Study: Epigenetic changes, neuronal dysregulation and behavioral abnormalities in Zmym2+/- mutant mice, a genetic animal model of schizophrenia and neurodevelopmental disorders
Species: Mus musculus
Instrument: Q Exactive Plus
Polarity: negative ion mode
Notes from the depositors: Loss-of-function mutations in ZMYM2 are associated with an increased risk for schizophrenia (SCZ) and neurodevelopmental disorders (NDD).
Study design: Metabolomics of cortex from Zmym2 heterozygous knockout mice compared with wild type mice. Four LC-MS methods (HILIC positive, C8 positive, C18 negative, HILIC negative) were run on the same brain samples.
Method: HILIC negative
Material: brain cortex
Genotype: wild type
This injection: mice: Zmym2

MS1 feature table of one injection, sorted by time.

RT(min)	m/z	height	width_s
7.94	424.050	1.3e5	5
7.95	78.957	1.7e5	1
7.95	78.956	2.2e5	2
7.96	174.041	2.3e5	16
7.96	99.009	1.4e5	1
7.97	89.024	1.1e6	2
7.97	73.030	2.6e5	3
7.98	76.970	7.7e5	1
7.98	324.946	1.8e5	8
7.98	236.911	2.8e5	8
8.00	294.881	1.1e6	8
8.00	312.892	1.0e6	8
8.00	235.914	4.1e5	9
8.00	291.031	2.9e5	5
8.00	275.089	1.9e5	7
8.00	295.880	1.7e5	8
8.00	434.814	1.5e5	4
8.00	178.940	1.3e5	5
8.00	226.003	1.2e5	6
8.00	158.926	1.4e6	5
8.00	80.963	2.7e5	7
8.00	466.813	1.4e5	7
8.00	156.937	4.7e5	7
8.01	122.976	1.0e6	6
8.01	175.947	4.9e5	8
8.01	138.971	2.9e5	13
8.01	178.973	1.9e5	16
8.01	334.880	1.4e5	4
8.01	178.885	7.5e5	5
8.01	296.870	7.3e5	5
8.01	254.914	7.3e5	4
8.01	314.881	5.6e5	5
8.01	368.836	2.8e5	9
8.01	228.921	2.7e5	4
8.01	121.030	2.1e5	5
8.01	155.002	2.0e5	7
8.01	313.891	1.7e5	7
8.01	217.977	1.3e5	5
8.02	252.925	7.6e5	9
8.02	196.895	7.0e5	5
8.02	172.992	6.9e5	5
8.02	214.892	4.2e5	7
8.02	216.929	3.1e5	8
8.02	128.035	2.8e5	2
8.02	359.110	2.6e5	6
8.02	259.023	2.4e5	8
8.02	98.956	1.8e5	4
8.02	476.094	1.6e5	6
8.02	371.110	1.5e5	4
8.02	229.012	1.4e5	6
8.02	328.980	1.2e5	5
8.02	79.957	2.0e5	5
8.02	210.992	1.3e5	13
8.03	122.976	9.9e5	2
8.03	330.880	4.8e5	7
8.03	374.847	3.9e5	4
8.03	166.966	1.7e5	7
8.03	160.992	1.3e5	9
8.03	198.918	1.8e5	7
8.04	163.986	1.9e5	6
8.04	223.987	1.5e5	12
8.04	372.858	5.5e5	8
8.04	243.062	1.8e5	6
8.04	432.825	1.4e5	7
8.04	390.869	1.8e5	8
8.04	79.957	1.8e5	3
8.04	473.082	1.3e5	7
8.05	76.970	1.0e6	5
8.05	155.002	1.9e5	10
8.05	122.976	7.7e5	3
8.06	128.035	1.1e6	2
8.06	229.047	5.0e5	4
8.06	115.004	4.0e5	26
8.06	73.030	2.8e5	4
8.06	247.058	2.2e5	5
8.06	132.030	1.8e5	5
8.06	140.987	1.5e5	13
8.07	99.009	1.2e5	1
8.07	130.087	1.7e5	1
8.08	180.982	4.5e5	20
8.08	317.099	1.4e5	7
8.08	99.009	1.4e5	2
8.09	76.970	1.1e6	2
8.10	89.024	1.3e6	12
8.10	96.009	2.8e5	4
8.10	195.906	1.4e5	16
8.11	122.976	5.8e5	4
8.11	94.981	1.2e6	2
8.11	73.030	3.3e5	3
8.11	99.009	1.4e5	3
8.12	76.970	1.0e6	2
8.12	182.046	6.6e5	6
8.12	226.036	5.5e5	6
8.12	96.009	4.3e5	3
8.13	146.046	1.5e6	6
8.13	241.083	2.4e5	5
8.13	155.046	1.6e5	5
8.13	129.039	1.5e5	5
8.14	121.030	2.8e5	5
8.14	96.976	1.7e5	4
